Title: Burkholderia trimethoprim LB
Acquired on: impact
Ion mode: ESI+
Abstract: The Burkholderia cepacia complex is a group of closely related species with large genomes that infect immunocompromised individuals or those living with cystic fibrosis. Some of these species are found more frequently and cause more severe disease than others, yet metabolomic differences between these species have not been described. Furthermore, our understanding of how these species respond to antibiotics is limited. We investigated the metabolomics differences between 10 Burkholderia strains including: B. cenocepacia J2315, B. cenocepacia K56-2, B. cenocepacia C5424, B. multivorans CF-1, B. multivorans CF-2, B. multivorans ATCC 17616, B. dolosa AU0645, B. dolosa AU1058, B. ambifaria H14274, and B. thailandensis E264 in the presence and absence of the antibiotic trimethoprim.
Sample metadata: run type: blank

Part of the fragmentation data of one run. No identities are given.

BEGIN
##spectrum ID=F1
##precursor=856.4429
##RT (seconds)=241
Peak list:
(856.4421, 100)
(284.1246, 91)
(397.2086, 52)
(369.2144, 30)
(643.3300, 15)
(186.1242, 14)
(496.2776, 13)
(155.0818, 12)
(285.1277, 12)
(398.2115, 11)
(468.2824, 7)
(300.1568, 6)
(214.1186, 6)
(247.1303, 6)
(256.1299, 6)
(370.2181, 5)
(644.3351, 5)
(213.1603, 4)
(70.0651, 4)
(399.2209, 4)
END

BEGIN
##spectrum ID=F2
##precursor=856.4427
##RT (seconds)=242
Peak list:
(856.4417, 100)
(284.1244, 94)
(397.2086, 55)
(369.2138, 28)
(643.3304, 16)
(186.1239, 15)
(496.2776, 14)
(285.1267, 13)
(155.0818, 12)
(398.2121, 10)
(214.1189, 7)
(468.2828, 7)
(256.1294, 7)
(300.1565, 6)
(247.1289, 6)
(370.2172, 5)
(229.1555, 5)
(70.0653, 5)
(213.1600, 5)
(644.3333, 5)
END

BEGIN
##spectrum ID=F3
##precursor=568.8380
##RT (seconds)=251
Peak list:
(230.1217, 100)
(70.0676, 21)
(226.1268, 20)
(468.2618, 11)
(231.1250, 10)
(339.2146, 9)
(213.0947, 9)
(129.1066, 8)
(86.0993, 7)
(244.1387, 5)
(243.1437, 5)
(133.0654, 5)
(228.1787, 5)
END

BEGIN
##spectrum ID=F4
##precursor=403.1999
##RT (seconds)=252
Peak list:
(70.0673, 100)
(205.1251, 100)
(251.1301, 79)
(136.0664, 62)
(110.0750, 57)
(118.0904, 56)
(116.0747, 50)
(323.1820, 46)
(104.0564, 40)
(84.0473, 40)
(72.0830, 37)
(279.1257, 34)
(157.1021, 34)
(86.0991, 34)
(288.6887, 32)
(206.1074, 31)
(120.0849, 31)
(101.0741, 25)
(212.1472, 22)
(115.0905, 21)
(195.1198, 19)
(226.1270, 17)
(129.1064, 17)
(159.1186, 17)
(252.1340, 15)
(183.1558, 15)
(233.1031, 15)
(126.0593, 14)
(301.1536, 14)
(394.2070, 13)
(211.1519, 12)
(229.1625, 11)
(324.1852, 11)
(242.1586, 10)
(253.1355, 9)
(280.1305, 8)
END

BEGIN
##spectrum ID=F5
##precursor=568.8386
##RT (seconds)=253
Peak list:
(230.1216, 100)
(70.0675, 21)
(226.1267, 20)
(468.2625, 11)
(231.1246, 10)
(213.0946, 9)
(339.2146, 8)
(129.1071, 8)
(86.0995, 6)
(228.1789, 5)
(133.0655, 5)
(243.1438, 4)
END

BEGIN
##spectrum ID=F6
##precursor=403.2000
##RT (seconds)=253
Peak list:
(205.1252, 100)
(70.0675, 86)
(251.1300, 74)
(118.0903, 61)
(136.0665, 52)
(323.1826, 45)
(72.0832, 42)
(104.0564, 40)
(279.1261, 40)
(110.0750, 39)
(116.0749, 39)
(84.0474, 38)
(120.0848, 38)
(86.0994, 34)
(101.0745, 31)
(206.1078, 30)
(115.0907, 25)
(212.1470, 23)
(157.1027, 23)
(195.1199, 22)
(288.6887, 21)
(301.1542, 18)
(159.1181, 17)
(226.1269, 16)
(252.1336, 15)
(129.1064, 15)
(233.1034, 14)
(126.0592, 13)
(183.1555, 12)
(394.2070, 12)
(158.1027, 11)
(198.1307, 10)
(242.1584, 10)
(98.0636, 10)
(229.1629, 9)
(132.0856, 9)
END

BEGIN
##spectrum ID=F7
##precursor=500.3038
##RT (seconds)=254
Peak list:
(394.2401, 100)
(70.0673, 76)
(169.1391, 59)
(110.0750, 59)
(86.0994, 55)
(229.1629, 47)
(394.7422, 46)
(213.1668, 40)
(185.1713, 38)
(498.3462, 37)
(215.1464, 29)
(197.1355, 25)
(72.0830, 23)
(226.1266, 22)
(155.0871, 21)
(363.1908, 19)
(129.1067, 16)
(183.1557, 12)
(217.1403, 12)
(368.2538, 11)
(395.2424, 11)
(127.0911, 11)
(156.0829, 10)
(498.2862, 10)
(226.1625, 10)
(211.1518, 9)
(136.0803, 8)
(245.1384, 8)
(498.7893, 8)
(294.1306, 7)
(116.0741, 7)
(328.2337, 7)
(170.1422, 7)
(235.1271, 7)
(167.0874, 7)
(348.2161, 7)
END

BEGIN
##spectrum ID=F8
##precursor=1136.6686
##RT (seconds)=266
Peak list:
(1136.6687, 100)
(907.5618, 16)
(680.3988, 11)
(581.3302, 8)
(468.2458, 8)
(908.5640, 8)
(808.4944, 5)
(681.4022, 4)
(339.2029, 4)
(226.1188, 3)
(909.5054, 2)
(695.4107, 2)
(582.3319, 2)
(909.5663, 2)
(809.4951, 2)
(469.2498, 2)
(566.3674, 2)
(879.5670, 2)
(453.2816, 2)
(440.2517, 1)
(1119.6461, 1)
(230.1136, 1)
(910.5071, 1)
(780.4977, 1)
(567.3154, 1)
(455.2872, 1)
(583.3397, 1)
(880.5700, 1)
(696.4117, 1)
(652.4036, 1)
(1120.6451, 1)
(567.3684, 1)
(682.4053, 1)
(553.3358, 1)
(810.5005, 1)
(340.2068, 1)
END

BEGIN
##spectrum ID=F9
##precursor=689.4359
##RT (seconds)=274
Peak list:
(689.4385, 100)
(229.1561, 75)
(223.1564, 54)
(251.1514, 44)
(110.0716, 34)
(183.1500, 15)
(230.1589, 14)
(211.1449, 13)
(70.0654, 10)
(178.1347, 10)
(224.1593, 8)
(252.1544, 7)
(439.2928, 6)
(138.0667, 6)
(342.2403, 5)
(461.2892, 4)
(206.1296, 4)
END

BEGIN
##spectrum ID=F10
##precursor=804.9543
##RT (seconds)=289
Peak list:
(229.1551, 100)
(530.2980, 94)
(531.3014, 29)
(155.0817, 14)
(230.1588, 13)
(527.2836, 12)
(302.1511, 9)
(376.2239, 7)
(532.3054, 5)
(308.1980, 5)
END

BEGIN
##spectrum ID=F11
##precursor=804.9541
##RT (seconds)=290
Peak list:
(530.2983, 100)
(229.1551, 91)
(531.3015, 31)
(155.0818, 13)
(230.1588, 12)
(302.1509, 9)
(527.2844, 7)
(376.2237, 6)
(532.3044, 6)
(638.3536, 4)
(308.1978, 4)
END

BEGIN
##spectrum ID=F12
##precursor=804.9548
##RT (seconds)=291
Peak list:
(530.2987, 100)
(229.1553, 89)
(531.3016, 30)
(155.0819, 12)
(230.1587, 10)
(302.1509, 9)
(376.2244, 7)
(532.3047, 6)
(308.1977, 4)
(638.3533, 4)
END

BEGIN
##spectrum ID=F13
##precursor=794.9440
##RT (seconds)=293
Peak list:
(229.1551, 100)
(530.2983, 76)
(531.3015, 23)
(230.1584, 13)
(155.0818, 13)
(302.1504, 10)
(376.2243, 8)
(532.3044, 4)
END

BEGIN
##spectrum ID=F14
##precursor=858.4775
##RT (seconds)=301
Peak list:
(376.1871, 100)
(636.3400, 99)
(261.1237, 76)
(637.3426, 42)
(233.1287, 37)
(229.1552, 30)
(530.2978, 28)
(377.1908, 22)
(638.3460, 17)
(852.4843, 17)
(358.2139, 13)
(531.3019, 11)
(261.1595, 11)
(262.1270, 10)
(521.2789, 8)
(308.1974, 8)
(279.1352, 8)
(853.4835, 7)
(233.1647, 6)
(116.0708, 6)
(344.1825, 6)
(234.1331, 5)
(155.0817, 5)
(70.0649, 4)
(493.2825, 4)
(409.2449, 4)
(858.4746, 4)
END

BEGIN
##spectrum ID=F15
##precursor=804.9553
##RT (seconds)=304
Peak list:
(530.2970, 100)
(229.1546, 98)
(531.2997, 29)
(155.0814, 14)
(230.1581, 11)
(302.1498, 10)
(376.2231, 7)
(532.3025, 6)
(308.1974, 5)
(638.3510, 5)
END

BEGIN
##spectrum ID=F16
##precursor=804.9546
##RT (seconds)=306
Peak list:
(229.1550, 100)
(530.2976, 90)
(531.3007, 27)
(155.0816, 15)
(230.1585, 12)
(302.1515, 9)
(376.2230, 6)
(245.1146, 5)
(532.3030, 5)
(527.2817, 5)
(308.1965, 4)
END

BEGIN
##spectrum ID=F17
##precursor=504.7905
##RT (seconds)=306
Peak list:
(230.1138, 100)
(70.0650, 28)
(226.1191, 16)
(231.1167, 11)
(229.1548, 9)
(213.0872, 9)
(339.2032, 6)
(504.7884, 5)
(468.2448, 5)
(133.0615, 5)
(72.0807, 5)
(101.0710, 5)
(325.1867, 5)
(86.0968, 4)
(198.1240, 4)
END

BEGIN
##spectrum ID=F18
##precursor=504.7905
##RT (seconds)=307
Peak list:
(230.1139, 100)
(70.0651, 25)
(226.1192, 15)
(231.1166, 10)
(229.1552, 8)
(213.0876, 8)
(339.2030, 6)
(504.7908, 5)
(101.0710, 5)
(468.2455, 5)
(86.0965, 5)
(72.0809, 5)
END

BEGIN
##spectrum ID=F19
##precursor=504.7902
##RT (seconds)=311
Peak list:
(230.1136, 100)
(70.0651, 23)
(226.1190, 16)
(231.1165, 11)
(213.0872, 8)
(339.2035, 7)
(468.2453, 5)
(504.7901, 5)
(229.1549, 5)
(72.0808, 5)
(133.0611, 4)
(325.1870, 4)
(197.1284, 4)
(101.0711, 4)
END

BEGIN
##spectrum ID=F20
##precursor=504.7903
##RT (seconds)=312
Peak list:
(230.1138, 100)
(70.0651, 21)
(226.1190, 15)
(231.1167, 11)
(213.0872, 8)
(339.2034, 6)
(229.1548, 6)
(468.2459, 5)
(504.7899, 5)
(101.0709, 4)
(133.0608, 4)
(325.1877, 4)
(197.1288, 4)
END

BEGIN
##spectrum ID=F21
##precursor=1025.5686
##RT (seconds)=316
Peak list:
(1025.5659, 100)
(827.4290, 40)
(583.3239, 39)
(455.2652, 18)
(828.4325, 17)
(342.1813, 13)
(584.3269, 13)
(781.4597, 10)
(245.1140, 9)
(472.2919, 6)
(486.2710, 5)
(355.1616, 5)
(682.3914, 5)
(555.3304, 5)
(456.2682, 5)
(782.4619, 4)
(829.4352, 4)
(427.2701, 4)
(653.4012, 4)
(356.1481, 3)
(199.1436, 3)
(373.1725, 3)
(343.1840, 3)
(70.0649, 3)
(359.2093, 2)
(585.3332, 2)
(554.3336, 2)
(654.4027, 2)
(120.0805, 2)
(148.0601, 2)
(358.2123, 2)
(296.1973, 2)
(810.4050, 2)
(314.1867, 2)
(453.2129, 2)
(473.2950, 2)
END

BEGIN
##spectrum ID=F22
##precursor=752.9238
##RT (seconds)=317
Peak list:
(215.1389, 100)
(751.3734, 71)
(653.3611, 61)
(752.9206, 54)
(344.1819, 38)
(340.1615, 29)
(70.0648, 28)
(263.1393, 20)
(229.1550, 19)
(654.3636, 18)
(453.2462, 17)
(360.1921, 17)
(226.1186, 14)
(217.0816, 14)
(326.1716, 14)
(489.2351, 12)
(316.1877, 12)
(261.1231, 12)
(216.1423, 11)
(197.1289, 10)
(169.1346, 10)
(245.1278, 10)
(227.1035, 9)
(230.1148, 9)
(244.1292, 9)
(638.3495, 8)
(217.1337, 8)
(233.1286, 8)
(268.1656, 8)
(425.2509, 8)
(326.2065, 8)
(750.3441, 8)
(588.3038, 8)
(211.1441, 8)
(545.2925, 7)
(288.1192, 7)
END

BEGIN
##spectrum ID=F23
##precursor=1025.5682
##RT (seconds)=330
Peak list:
(1025.5679, 100)
(583.3237, 54)
(827.4292, 51)
(828.4324, 23)
(455.2651, 20)
(584.3266, 18)
(342.1810, 14)
(781.4602, 13)
(245.1137, 9)
(472.2918, 7)
(682.3919, 7)
(555.3301, 7)
(486.2703, 6)
(782.4637, 6)
(829.4358, 6)
(355.1610, 5)
(653.4017, 5)
(456.2681, 5)
(427.2704, 4)
(373.1718, 4)
(585.3314, 3)
(199.1441, 3)
(554.3336, 3)
(356.1471, 3)
(654.4027, 3)
(683.3954, 3)
(343.1841, 2)
(70.0650, 2)
END

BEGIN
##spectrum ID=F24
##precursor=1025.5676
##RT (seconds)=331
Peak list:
(1025.5693, 100)
(827.4316, 76)
(583.3253, 70)
(828.4349, 35)
(455.2666, 26)
(584.3286, 24)
(781.4627, 20)
(342.1822, 18)
(245.1144, 12)
(682.3946, 10)
(555.3318, 9)
(782.4656, 9)
(472.2931, 9)
(829.4380, 8)
(486.2721, 8)
(653.4041, 8)
(355.1623, 7)
(456.2696, 7)
(427.2719, 6)
(199.1447, 5)
(585.3321, 5)
(373.1729, 4)
(654.4044, 4)
(554.3354, 4)
(356.1479, 4)
(683.3975, 4)
(343.1854, 4)
(70.0652, 3)
(120.0810, 3)
(810.4061, 3)
END

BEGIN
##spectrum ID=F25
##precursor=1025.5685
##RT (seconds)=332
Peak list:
(1025.5696, 100)
(827.4312, 76)
(583.3251, 69)
(828.4347, 36)
(455.2662, 25)
(584.3280, 24)
(781.4626, 21)
(342.1820, 18)
(245.1142, 12)
(682.3940, 11)
(782.4651, 10)
(555.3313, 9)
(472.2930, 9)
(829.4375, 9)
(486.2717, 8)
(653.4035, 8)
(355.1622, 7)
(456.2693, 7)
(427.2713, 6)
(199.1447, 5)
(585.3322, 5)
(654.4043, 5)
(373.1729, 4)
(554.3347, 4)
(683.3978, 4)
(356.1472, 4)
(70.0653, 4)
(810.4061, 3)
(343.1853, 3)
(120.0811, 3)
END

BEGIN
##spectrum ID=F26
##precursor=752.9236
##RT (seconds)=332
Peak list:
(215.1393, 100)
(653.3620, 73)
(752.9225, 50)
(340.1619, 32)
(453.2464, 25)
(654.3650, 24)
(360.1924, 19)
(226.1185, 16)
(316.1877, 14)
(70.0653, 11)
(216.1425, 11)
(638.3521, 11)
(425.2522, 9)
(296.1981, 7)
(537.3041, 6)
(341.1647, 6)
(545.2938, 6)
(454.2489, 5)
(655.3678, 5)
(409.2457, 5)
(308.1974, 5)
(230.1144, 5)
(173.1292, 5)
(635.3520, 5)
(540.2783, 4)
(357.1897, 4)
(620.3410, 4)
END

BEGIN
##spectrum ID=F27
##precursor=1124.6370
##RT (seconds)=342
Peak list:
(1124.6338, 100)
(926.4973, 33)
(583.3243, 28)
(927.4997, 17)
(781.4598, 14)
(455.2651, 11)
(344.1819, 11)
(342.1814, 9)
(584.3270, 9)
(782.4647, 6)
(472.2396, 5)
(928.5032, 4)
(653.4026, 4)
(472.2922, 4)
(454.2295, 4)
(682.3927, 3)
(486.2707, 2)
(199.1447, 2)
(456.2689, 2)
(585.3306, 2)
(555.3303, 2)
(455.2167, 2)
(343.1848, 2)
(345.1842, 2)
(654.4049, 2)
(296.1964, 2)
(427.2719, 2)
(473.2435, 2)
(70.0653, 2)
(229.1184, 2)
(554.3350, 1)
(247.1291, 1)
(359.2079, 1)
END

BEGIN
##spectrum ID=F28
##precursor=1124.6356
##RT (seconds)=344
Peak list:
(1124.6368, 100)
(926.4998, 34)
(583.3250, 30)
(927.5015, 17)
(781.4618, 15)
(455.2668, 11)
(344.1824, 11)
(584.3279, 10)
(342.1820, 8)
(782.4658, 6)
(472.2407, 6)
(928.5054, 5)
(653.4032, 4)
(454.2298, 4)
(472.2919, 3)
(682.3935, 3)
(456.2700, 3)
(555.3312, 3)
(486.2725, 3)
(455.2194, 2)
(585.3314, 2)
(199.1446, 2)
(654.4076, 2)
(343.1857, 2)
(359.2088, 2)
(345.1861, 2)
(427.2707, 2)
(296.1978, 2)
(783.4690, 2)
(247.1291, 1)
END

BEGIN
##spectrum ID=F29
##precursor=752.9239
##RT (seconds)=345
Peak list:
(215.1393, 100)
(653.3622, 58)
(752.9233, 52)
(340.1620, 27)
(453.2466, 19)
(654.3647, 18)
(226.1192, 16)
(360.1930, 16)
(216.1420, 12)
(316.1876, 12)
(70.0651, 11)
(638.3505, 9)
(230.1141, 9)
(425.2506, 7)
(296.1985, 5)
(545.2941, 5)
(537.3035, 5)
(454.2483, 5)
(173.1288, 5)
(357.1897, 5)
(655.3685, 4)
(341.1647, 4)
(244.1286, 4)
(409.2458, 4)
(426.2434, 4)
(751.3690, 4)
(744.4113, 4)
END

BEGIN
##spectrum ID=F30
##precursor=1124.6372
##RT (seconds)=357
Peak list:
(1124.6356, 100)
(926.4981, 44)
(583.3240, 43)
(927.5005, 22)
(781.4604, 21)
(584.3271, 14)
(455.2651, 12)
(344.1818, 10)
(782.4635, 10)
(342.1812, 9)
(472.2401, 7)
(653.4028, 6)
(928.5038, 6)
(682.3928, 5)
(454.2295, 5)
(472.2919, 4)
(555.3303, 4)
(585.3292, 3)
(486.2711, 3)
(456.2683, 3)
(654.4049, 3)
(455.2202, 2)
(783.4662, 2)
(199.1441, 2)
(554.3340, 2)
(427.2709, 2)
(683.3961, 2)
(345.1850, 2)
END
